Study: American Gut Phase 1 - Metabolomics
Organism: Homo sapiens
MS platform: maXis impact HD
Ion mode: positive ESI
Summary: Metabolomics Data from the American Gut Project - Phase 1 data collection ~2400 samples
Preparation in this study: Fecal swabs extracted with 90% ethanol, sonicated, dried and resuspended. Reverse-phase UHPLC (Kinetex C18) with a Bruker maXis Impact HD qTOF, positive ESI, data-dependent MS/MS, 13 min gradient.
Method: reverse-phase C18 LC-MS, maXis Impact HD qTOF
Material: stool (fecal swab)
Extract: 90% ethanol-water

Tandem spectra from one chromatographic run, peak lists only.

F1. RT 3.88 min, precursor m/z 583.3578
89.0583 100
133.0849 92
221.1354 68
177.1102 64
155.1006 45
215.1283 37
210.1166 26
134.0883 24
124.0767 21
87.0403 20
199.1250 20
146.0913 20
579.6610 18
168.1073 18
361.7321 17
265.1653 17
113.0604 17
243.1506 17

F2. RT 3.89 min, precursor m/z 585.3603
89.0583 100
177.1104 84
133.0845 71
221.1364 30
155.0988 27
210.1155 25
166.0885 24
144.0768 23
124.0801 22
199.1242 21
168.1039 18
276.1602 17
279.8386 16
415.2495 16
87.0419 15
243.1487 14
215.1275 13
131.0694 13

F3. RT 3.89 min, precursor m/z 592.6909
343.1629 100
89.0582 97
133.0833 94
177.1102 58
155.0964 52
199.1253 50
221.1379 39
344.1696 35
465.2227 32
168.1091 28
464.2112 28
166.0917 27
87.0418 25
590.3195 23
243.1508 22
529.2102 21
431.2492 18
511.2085 18

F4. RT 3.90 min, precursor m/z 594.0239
133.0849 100
89.0572 97
177.1106 88
591.3121 55
343.1631 48
199.1287 34
124.0790 30
221.1378 26
146.0937 26
344.1759 23
467.2417 22
265.1635 21
592.3182 18
243.1423 18
413.2404 18
144.0757 16
90.0610 15
314.8646 13

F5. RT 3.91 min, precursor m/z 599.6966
89.0580 100
133.0848 93
177.1086 68
592.3585 34
221.1389 21
254.1438 20
146.0907 20
594.0048 19
199.1270 18
287.1726 18
293.1784 17
210.1146 16
587.0297 16
117.0893 15
131.0714 15
594.3444 15
134.0846 14
168.1022 14

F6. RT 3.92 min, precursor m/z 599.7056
133.0836 100
177.1122 77
221.1386 60
89.0590 55
155.0983 54
503.3930 48
199.1264 33
210.1166 28
265.1627 26
188.1013 23
134.0902 20
485.3726 19
254.1417 18
594.0078 18
597.3391 17
310.1897 16
301.1181 16
225.7861 15

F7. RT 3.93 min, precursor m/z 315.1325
315.1361 100
287.1364 86
299.1380 86
227.1166 85
255.1121 66
297.1254 57
269.1261 30
211.0849 26
210.0905 23
199.0845 22
149.0609 17
257.1328 16
150.0620 16
267.0815 15
303.1726 15
199.1210 15
297.0856 15
270.1128 15

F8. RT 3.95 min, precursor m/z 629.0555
177.1104 100
133.0817 71
531.3882 55
89.0593 48
221.1322 39
549.4116 30
188.1070 26
254.1439 23
627.3514 20
336.8694 20
572.5527 20
329.1479 18
471.2946 18
274.1830 17
532.3937 17
541.2420 16
303.1687 16
620.9336 16

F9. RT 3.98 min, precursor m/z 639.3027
639.3037 100
301.1540 56
429.1650 41
431.1797 16
133.0837 13
329.1515 10
257.1255 9
430.1694 9
302.1573 8
516.2335 8
89.0581 8
177.1118 6
124.0767 6
432.1738 5
243.1466 5
621.2960 5
355.1591 5
221.1380 4

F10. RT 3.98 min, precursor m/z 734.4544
734.4542 100
215.1274 89
527.3107 19
241.1464 17
177.1082 17
259.1490 16
232.1439 14
283.1994 14
361.2537 13
501.2082 12
719.3983 12
263.1601 12
538.9133 11
138.0850 11
162.0555 11
225.1414 11
509.2834 11
577.6752 11

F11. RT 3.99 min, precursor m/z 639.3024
639.3023 100
301.1544 52
429.1660 39
431.1814 15
302.1550 13
430.1672 7
328.1414 7
329.1459 6
516.2302 5
413.1703 5
285.1208 4
401.1679 4
89.0585 4
303.1316 4
355.1660 3
432.1831 3
273.1603 3
330.1516 3

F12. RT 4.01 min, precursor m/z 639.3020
639.3020 100
301.1540 39
429.1675 30
431.1820 17
430.1660 11
329.1490 8
328.1408 7
303.1324 5
302.1593 5
516.2333 5
321.1470 5
401.1716 4
273.1620 4
413.1732 3
255.1472 3
371.1636 3
603.2902 2
432.1736 2

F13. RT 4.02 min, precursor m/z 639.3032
639.3033 100
301.1539 52
429.1675 40
431.1818 17
329.1494 13
430.1689 10
302.1609 8
328.1400 7
432.1826 7
303.1309 5
413.1668 5
285.1189 5
353.1469 5
516.2288 4
300.1462 4
401.1704 4
273.1634 4
180.1045 3

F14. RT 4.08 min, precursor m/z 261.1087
261.1077 100
214.2158 6
147.1157 5
97.0634 4
180.0735 4
238.9456 4
251.0901 4
254.1080 4
129.0697 4
204.0541 3
237.0457 3
224.1690 3
230.0555 3
242.2094 3
129.1002 3
244.1467 3
206.1001 2
241.7493 2

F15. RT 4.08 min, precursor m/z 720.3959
720.3971 100
343.1603 28
429.2553 13
237.1393 9
718.4166 9
148.0799 8
479.3007 8
711.4711 8
323.0007 8
552.9820 8
298.1565 7
444.6708 7
704.3434 7
499.9058 7
423.2614 7
704.2128 7
192.0787 7
358.1772 7

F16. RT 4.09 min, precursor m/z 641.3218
639.3044 100
429.1650 80
641.3180 67
301.1534 62
180.0994 54
329.1469 51
308.1138 40
516.2372 38
431.1810 27
303.1673 25
367.1650 22
302.1552 21
638.3288 21
328.1421 20
280.1128 19
401.1669 18
243.1495 18
430.1672 17

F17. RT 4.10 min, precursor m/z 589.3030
589.3081 100
464.2176 60
89.0578 48
133.0853 47
346.1906 38
465.2281 32
199.1300 28
343.1624 27
406.2184 26
466.2274 24
177.1118 23
463.2102 23
586.3886 20
344.1725 16
587.2841 15
155.0971 13
102.0668 12
395.2186 12

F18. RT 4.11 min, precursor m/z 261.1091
261.1101 100
146.0506 8
131.0149 8
127.1123 7
95.0845 6
190.9980 6
129.0785 5
203.1038 5
179.1111 5
131.0641 5
215.0789 4
240.9967 4
149.0211 4
178.0922 4
200.1087 4

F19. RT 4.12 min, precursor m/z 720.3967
720.3986 100
343.1687 27
358.1724 21
344.1702 18
371.1795 17
291.1742 15
183.1382 14
301.1530 13
479.2972 13
148.0692 13
671.1132 13
465.2234 12
473.2446 12
474.2779 12
131.0565 12
284.1357 12
577.3001 12
596.3360 12

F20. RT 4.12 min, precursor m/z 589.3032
589.3021 100
465.2230 33
464.2174 23
346.1927 20
466.2304 14
333.1839 13
299.1390 10
199.1282 9
587.2896 8
348.2055 7
133.0860 7
343.1638 7
421.2360 7
406.2163 7
392.1945 6
177.1102 5
89.0574 4
527.2031 4

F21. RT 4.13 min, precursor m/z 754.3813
754.3840 100
343.1591 41
507.2355 34
513.2863 20
370.1799 18
344.1706 17
376.9806 13
380.7339 10
591.3281 10
268.1352 10
660.8620 10
298.1515 10
357.1712 10
247.1212 9
291.1711 9
380.1510 9
583.2510 9
396.1581 9

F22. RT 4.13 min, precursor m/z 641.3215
639.3068 100
641.3181 83
429.1659 77
180.1001 55
301.1528 43
308.1096 30
516.2339 29
431.1771 21
398.2030 18
181.1020 18
328.1430 18
329.1481 17
303.1753 16
430.1691 16
302.1564 14
124.0796 14
621.2897 12
303.1349 12

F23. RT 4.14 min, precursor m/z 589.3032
589.3021 100
464.2160 39
465.2218 26
346.1901 22
466.2295 18
333.1825 13
406.2123 10
348.2073 8
421.2339 8
587.2832 7
133.0844 7
392.1971 6
199.1322 6
299.1377 6
347.1931 5
467.2341 5
407.2207 4
332.1711 3

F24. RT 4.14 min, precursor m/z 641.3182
429.1666 100
301.1549 58
180.1020 51
639.3090 50
641.3136 34
398.2036 25
303.1737 25
431.1748 23
308.1167 22
329.1476 21
430.1667 20
328.1354 16
309.1186 16
516.2323 15
124.0786 14
401.1653 13
413.1664 13
196.1005 12

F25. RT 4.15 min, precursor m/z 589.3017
589.3035 100
464.2178 30
465.2239 26
346.1897 15
466.2308 13
421.2329 9
333.1835 9
348.2054 9
406.2121 9
299.1373 6
587.2905 5
347.1945 4
392.1988 3
349.2112 3
133.0849 3
332.1783 2
462.2025 2
211.1204 2

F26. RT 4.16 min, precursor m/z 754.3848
754.3824 100
343.1657 47
506.2286 23
325.1546 22
462.2368 18
585.2933 16
299.1759 14
171.0914 12
464.2127 11
148.0727 10
710.4005 10
273.1540 10
225.1338 9
486.2110 9
111.0457 9
149.0600 9
284.1414 9
274.1524 9

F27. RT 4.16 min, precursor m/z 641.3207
641.3177 100
429.1659 75
301.1550 74
639.3031 61
303.1710 36
180.1003 29
516.2328 28
431.1885 24
102.0659 21
432.1794 20
89.0594 19
328.1399 18
133.0843 18
329.1525 15
221.1392 15
124.0772 13
177.1109 12
621.2891 12

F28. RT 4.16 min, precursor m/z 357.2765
357.2802 100
355.2680 14
147.1152 14
133.0987 13
121.0983 12
161.1310 11
107.0814 10
199.1444 10
109.0993 9
243.2122 8
145.0971 8
81.0678 8
159.1153 8
161.0538 8
275.2068 8
163.1485 8
166.0257 7
211.1482 7

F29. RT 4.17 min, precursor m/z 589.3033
589.3032 100
464.2181 29
465.2242 28
346.1911 20
466.2309 13
333.1827 12
348.2052 8
421.2362 7
406.2131 6
587.2813 6
347.1946 6
392.1978 5
299.1407 4
405.2054 4
332.1757 3
447.2139 3
407.2223 3
463.2101 2

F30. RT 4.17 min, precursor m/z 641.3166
429.1669 100
641.3178 91
301.1539 85
431.1790 57
516.2369 49
303.1660 44
639.3063 44
180.0993 36
401.1736 29
430.1703 29
155.0977 28
329.1557 26
275.1365 18
146.0951 17
308.1180 16
221.1437 15
302.1608 15
623.2963 15

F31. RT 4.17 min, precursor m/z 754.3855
754.3768 100
358.1741 25
343.1640 24
166.0858 16
323.1382 14
297.1577 13
345.1729 13
630.3067 13
591.3171 12
741.3275 11
506.2466 11
751.3478 11
462.2277 10
357.1630 10
371.1363 10
195.1119 10
555.8635 10
571.9336 10

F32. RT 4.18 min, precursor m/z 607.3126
166.0834 100
291.1678 65
607.3143 59
292.1695 22
273.1567 20
148.0744 18
480.2114 16
293.1841 16
167.0907 14
168.0978 11
604.3028 11
465.2300 9
254.1426 8
133.0841 8
605.3035 8
357.1539 7
299.1378 7
481.2188 6

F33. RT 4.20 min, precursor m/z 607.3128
166.0843 100
607.3143 93
291.1680 83
148.0746 37
273.1579 24
292.1734 16
357.1482 13
482.2308 12
293.1815 12
167.0897 12
605.3071 10
149.0737 7
303.1750 5
289.1541 5
133.0849 5
294.1894 5
341.1450 4
358.1493 4

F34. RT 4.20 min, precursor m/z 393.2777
393.2820 100
355.9643 54
268.2058 51
133.0814 47
81.0711 46
88.0572 37
298.1052 35
230.1109 34
254.1645 34
128.0783 32
215.1286 32
327.2228 32
382.1209 32
153.0983 31
201.1681 31
226.1206 31
229.1404 31
371.2681 31

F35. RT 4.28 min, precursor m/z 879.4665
879.4631 100
631.3112 61
632.3195 28
507.2334 23
390.2126 21
310.1394 20
508.2430 19
755.3892 14
434.2092 13
633.3231 13
448.2159 13
435.2109 12
689.1957 12
229.1343 11
371.2593 11
540.9571 10
343.1664 10
473.8128 10

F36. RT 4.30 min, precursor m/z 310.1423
310.1429 100
231.0456 8
251.1124 7
119.0825 7
207.1308 6
279.1482 6
293.0646 6
135.0813 6
162.0162 6
233.0979 6
142.0385 5
284.9248 5
263.1173 5
155.0816 5
195.9967 5
210.1178 5
259.8635 5
95.0843 5

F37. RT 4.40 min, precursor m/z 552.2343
529.2153 100
413.2342 68
511.2047 27
493.1909 22
530.2153 21
414.2403 17
395.2244 17
547.2288 17
531.2198 15
432.2467 11
549.3492 11
449.2489 9
550.3986 9
494.1979 8
221.1344 7
550.3112 7
431.3494 7
381.0919 6

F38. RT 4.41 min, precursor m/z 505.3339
505.3349 100
131.0829 4
162.1137 3
466.5408 3
351.1581 3
486.3590 3
444.2130 3
467.2873 3
443.1692 3
433.1519 2
83.0460 2
124.0815 2
409.0073 2
483.0113 2
101.0012 2
183.0785 2
282.1375 2
429.6755 2

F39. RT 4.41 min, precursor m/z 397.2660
289.1518 100
315.0573 81
246.1422 77
334.1795 74
320.9902 72
243.2119 70
395.1999 66
95.0881 64
144.1329 64
159.0776 62
277.1304 62
140.0153 60
356.1821 60
189.1614 59
275.9946 53
342.2681 51
287.1975 49
381.2240 49

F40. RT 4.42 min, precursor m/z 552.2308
529.2105 100
413.2295 40
530.2162 31
511.2036 28
493.1930 19
431.2472 18
549.3662 13
395.2247 12
547.2194 11
89.0582 9
357.2792 9
432.2480 8
319.1544 8
414.2371 7
529.1464 7
531.2193 7
532.2208 7
550.3163 7

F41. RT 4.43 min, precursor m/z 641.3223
301.1525 100
639.3000 52
431.1786 25
429.1654 23
516.2368 22
273.1612 12
329.1486 8
517.2403 8
302.1559 7
430.1701 7
328.1382 6
288.1500 5
243.1522 5
401.1783 5
294.0919 4
190.1173 4
254.1341 4
89.0579 4

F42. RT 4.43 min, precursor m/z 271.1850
271.1889 100
178.0819 13
260.1277 10
88.0398 10
154.0554 10
214.1421 10
231.1060 8
202.0822 7
182.0902 7
230.1339 7
130.9963 5
252.1487 5
255.1681 5

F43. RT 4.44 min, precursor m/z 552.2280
529.2130 100
493.1975 32
413.2348 28
395.2240 24
511.1985 22
431.2481 21
530.2148 17
494.1934 10
531.2012 8
414.2388 8
432.2492 8
531.2393 8
550.3969 7
512.2039 7
85.0306 5
508.0272 5
549.3569 5
528.6508 5

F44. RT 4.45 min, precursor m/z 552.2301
529.2132 100
413.2354 42
511.1973 27
395.2250 24
530.2138 21
431.2459 19
493.1949 17
396.2296 15
432.2504 9
414.2386 8
449.2539 8
531.2181 7
494.1913 7
547.2124 7
266.1058 6
287.1326 5
428.0443 5
512.1901 5

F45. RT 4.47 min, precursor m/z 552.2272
529.2108 100
413.2345 29
493.1904 28
530.2188 21
511.2014 19
395.2251 19
431.2426 13
531.2136 11
494.1891 11
414.2423 8
547.2286 8
411.2296 7
147.1139 6
549.2181 5
432.2424 4
502.6748 4
416.7085 4
546.8574 4

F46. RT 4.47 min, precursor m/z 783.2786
783.2742 100
330.0966 55
453.1722 34
659.1938 27
133.0830 25
480.1280 23
328.0793 20
329.0900 20
358.2834 18
303.1175 17
660.2117 16
183.0993 16
278.1239 15
647.5308 15
312.0883 14
357.2703 14
371.1339 13
331.0993 13

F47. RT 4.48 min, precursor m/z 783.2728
783.2738 100
330.0992 44
661.2109 20
328.0746 19
480.1223 16
481.1237 15
329.0808 14
642.1942 14
781.4503 13
479.1244 13
290.1634 13
660.2347 12
625.2381 11
173.0858 10
765.1805 10
291.1678 10
485.9706 10
545.7540 10

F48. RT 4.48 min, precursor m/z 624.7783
622.0294 100
623.0319 16
343.1647 15
591.3152 9
540.0013 6
393.9692 6
344.1660 5
528.1544 4
530.1452 3
558.0179 3
133.0832 3
289.9453 3
477.9875 2
592.3244 2
413.9784 2
621.9607 2
247.9313 2
455.9845 2

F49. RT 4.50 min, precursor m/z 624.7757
622.0286 100
343.1643 28
623.0321 17
591.3165 14
540.0054 11
528.1472 7
530.1481 6
344.1673 6
466.2334 5
592.3246 5
477.9886 5
558.0140 4
393.9697 4
331.9531 4
529.1451 4
467.2408 3
289.9449 3
532.1405 3

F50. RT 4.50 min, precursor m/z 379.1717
379.1729 100
93.0675 12
267.7760 12
357.2167 11
109.0211 11
121.0958 11
156.9813 11
341.2695 10
238.1593 10
95.0852 9
320.9988 9
377.0931 9
86.0912 9
192.0175 9
340.0100 9
301.1627 9
345.9339 8
133.0602 8

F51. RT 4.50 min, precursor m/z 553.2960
529.2156 100
413.2380 50
553.2943 41
530.2130 35
395.2267 29
547.2214 27
511.2004 25
414.2297 19
146.0942 17
431.2378 15
85.0616 14
550.4253 14
548.2230 13
512.2031 12
495.2130 12
229.1550 11
85.0302 11
89.0592 11

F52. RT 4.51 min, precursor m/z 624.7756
622.0305 100
343.1646 39
591.3190 37
623.0299 18
592.3210 18
528.1489 13
344.1681 8
466.2328 8
593.3239 5
540.0057 5
530.1432 4
423.0890 4
531.1475 4
532.1401 4
475.9922 3
477.9900 3
247.9338 3
393.9682 3

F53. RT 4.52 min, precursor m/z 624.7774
622.0280 100
591.3160 35
343.1650 32
623.0327 16
592.3191 16
528.1461 10
344.1699 9
530.1420 7
466.2327 7
540.0063 6
593.3285 6
467.2409 4
532.1422 4
531.1484 4
423.0887 4
477.9929 3
405.0771 3
351.9587 3

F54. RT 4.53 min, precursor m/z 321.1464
321.1445 100
177.1208 13
223.0414 10
301.1545 10
235.0959 10
270.8478 10
317.0722 9
153.0571 9
229.1560 9
131.0445 8
155.1451 8
120.0822 8
205.1264 7
220.8752 7
297.1588 7
270.1356 7
291.0920 7
91.0507 7

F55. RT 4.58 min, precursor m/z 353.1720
353.1691 100
253.0285 12
321.1154 11
343.6747 11
351.1995 11
211.0872 10
263.0958 10
322.1925 10
175.0708 9
322.7100 9
249.9026 9
338.0070 9
167.0181 9
193.9407 9
254.1889 9
291.1744 9
312.1269 9
314.0940 8

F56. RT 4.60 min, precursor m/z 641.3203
301.1553 100
641.3245 96
639.3027 88
516.2343 83
429.1593 62
302.1587 36
431.1857 35
328.1341 29
432.1832 26
243.1514 24
329.1452 24
273.1608 20
517.2349 20
89.0567 17
286.1350 17
210.1167 15
371.1687 15
638.2850 14

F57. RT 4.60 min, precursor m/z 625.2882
622.0284 100
623.0339 21
343.1646 13
540.0079 8
558.0204 6
591.3182 6
593.3305 6
528.1530 5
413.9749 5
455.9910 4
331.9510 4
592.3196 4
329.9551 4
245.9370 4
477.9904 4
393.9665 4
287.9444 4
344.1712 3

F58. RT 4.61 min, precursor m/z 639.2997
639.3058 100
516.2328 41
301.1522 35
429.1676 26
431.1738 16
637.2962 8
517.2367 8
328.1403 8
401.1726 7
329.1511 6
353.1496 6
430.1692 6
273.1581 6
257.1273 5
302.1551 5
432.1784 5
255.1416 5
367.1725 5

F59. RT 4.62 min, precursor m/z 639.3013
639.2995 100
301.1539 40
516.2362 30
429.1674 26
431.1821 22
329.1460 12
517.2368 10
328.1412 8
637.2932 8
302.1598 8
355.1692 8
432.1860 7
209.1301 6
430.1693 5
221.1398 5
257.1237 5
401.1710 4
621.3083 4

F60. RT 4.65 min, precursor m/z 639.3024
639.3030 100
301.1534 40
429.1631 31
516.2363 20
431.1761 19
133.0846 9
637.2836 9
430.1682 8
401.1690 8
302.1530 6
328.1386 6
329.1518 6
257.1230 6
303.1313 6
517.2464 5
229.1316 4
432.1805 4
227.1173 4

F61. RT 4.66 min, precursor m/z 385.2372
385.2382 100
121.0612 67
147.0795 53
383.1834 24
145.1040 22
131.0833 19
225.1259 18
161.1333 17
105.0655 16
199.1121 16
221.1366 16
243.1397 15
173.0932 14
383.3283 14
193.1264 13
269.1877 13
367.2284 13
233.1532 13

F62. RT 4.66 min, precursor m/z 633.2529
633.2568 100
299.1400 69
301.1520 18
89.0566 16
212.1396 15
399.1520 13
300.1425 12
283.1013 12
429.1655 11
509.1571 11
413.1791 11
148.0754 10
243.1493 10
329.1443 10
383.1351 10
347.9456 10
133.0848 9
301.1083 9

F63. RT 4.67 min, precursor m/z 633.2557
633.2588 100
299.1400 33
133.0842 18
177.1133 18
301.1556 13
189.0936 7
345.8595 7
205.0916 7
89.0569 6
211.0857 6
571.1595 6
183.1331 6
306.8590 5
80.0520 5
271.1099 5
273.1180 5
450.2640 5
190.0873 5

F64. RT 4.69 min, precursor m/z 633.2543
633.2520 100
299.1364 43
133.0846 26
429.1590 17
190.0813 17
234.9422 16
300.1429 16
301.1626 14
427.1443 14
225.0966 12
229.9394 12
337.1448 12
429.1978 10
448.1989 10
193.9102 10
227.1184 10
557.3069 10
318.1889 9

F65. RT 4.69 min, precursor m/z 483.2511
162.1130 100
483.2496 49
481.2544 9
117.0880 7
383.2816 6
133.9714 6
163.1158 6
135.1142 6
80.0562 5
430.2985 5
481.1997 5
132.9619 5
402.0341 5
477.2643 5
268.0581 5
453.6876 5
474.2810 5
89.0526 4

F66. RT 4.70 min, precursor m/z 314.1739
314.1752 100
229.0860 82
169.0640 60
112.0738 50
141.0682 19
197.0583 16
163.0727 12
230.0916 12
170.0681 11
164.1030 9
149.0580 9
152.1037 9
229.1589 7
201.0898 7
86.0935 7
131.0486 6
195.1354 5
181.1162 5

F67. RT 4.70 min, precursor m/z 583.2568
583.2554 100
297.1208 61
298.1231 17
269.1265 5
344.1755 4
299.1351 4
330.1636 4
463.2092 4
177.1079 4
499.2157 4
255.1508 4
279.1155 4
283.1017 4
209.1049 3
227.1263 3
447.1913 3
253.1020 3
213.1024 3

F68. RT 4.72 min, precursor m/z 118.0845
118.0848 100
117.0671 22

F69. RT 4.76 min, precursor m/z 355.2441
355.2469 100
163.1455 6
147.0645 5
295.0341 4
266.0255 4
333.1610 4
184.9647 4
267.0221 3
331.1130 3
119.0843 3
337.2122 3
261.1701 3
135.0780 3
295.1499 3
297.0565 3
109.0962 3
209.0593 3
179.1024 2

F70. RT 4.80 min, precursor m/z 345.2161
343.2093 100
345.2176 84
285.1945 13
284.2018 12
219.0731 5
146.0589 5
184.0753 5
206.0669 4
286.1935 3
187.0822 3
282.1852 3
327.2013 2
216.0673 2
131.0781 2
256.2158 2
146.0095 2
199.0860 2
186.0687 2

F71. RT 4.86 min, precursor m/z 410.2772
171.1355 100
410.2771 74
147.0782 52
173.0933 33
187.1100 28
171.0782 25
172.1414 22
391.2697 19
185.0950 18
249.1828 15
248.1734 15
408.2192 14
223.1653 13
213.1287 13
119.0838 12
148.0780 12
83.0818 11
267.1718 11

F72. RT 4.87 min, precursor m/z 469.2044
467.2778 100
469.2051 81
467.2207 33
148.1167 24
409.1862 22
147.1121 22
409.2137 18
119.0859 15
187.1436 12
155.0891 12
165.1275 12
330.1571 12
97.0973 11
407.2164 10
383.2568 10
133.0569 9
185.0688 9
227.1474 9

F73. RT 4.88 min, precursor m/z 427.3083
171.1369 100
409.2776 19
172.1398 6
410.2803 5
425.2074 3
143.0406 3
419.2645 2
145.1172 2
313.2225 2
335.0835 2
310.9981 2
349.2724 2
407.2592 2
159.0265 2
335.1618 2
347.2528 2
365.1995 2
123.1151 1

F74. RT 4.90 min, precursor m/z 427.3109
171.1360 100
409.2780 30
172.1407 12
410.2729 3
127.1098 3
411.2786 3
303.2147 3
133.0998 3
425.2233 2
415.1649 2
159.9717 2
427.3145 2
197.1113 2
335.3516 2
402.1775 2
403.1482 2
404.1678 2
161.0983 2
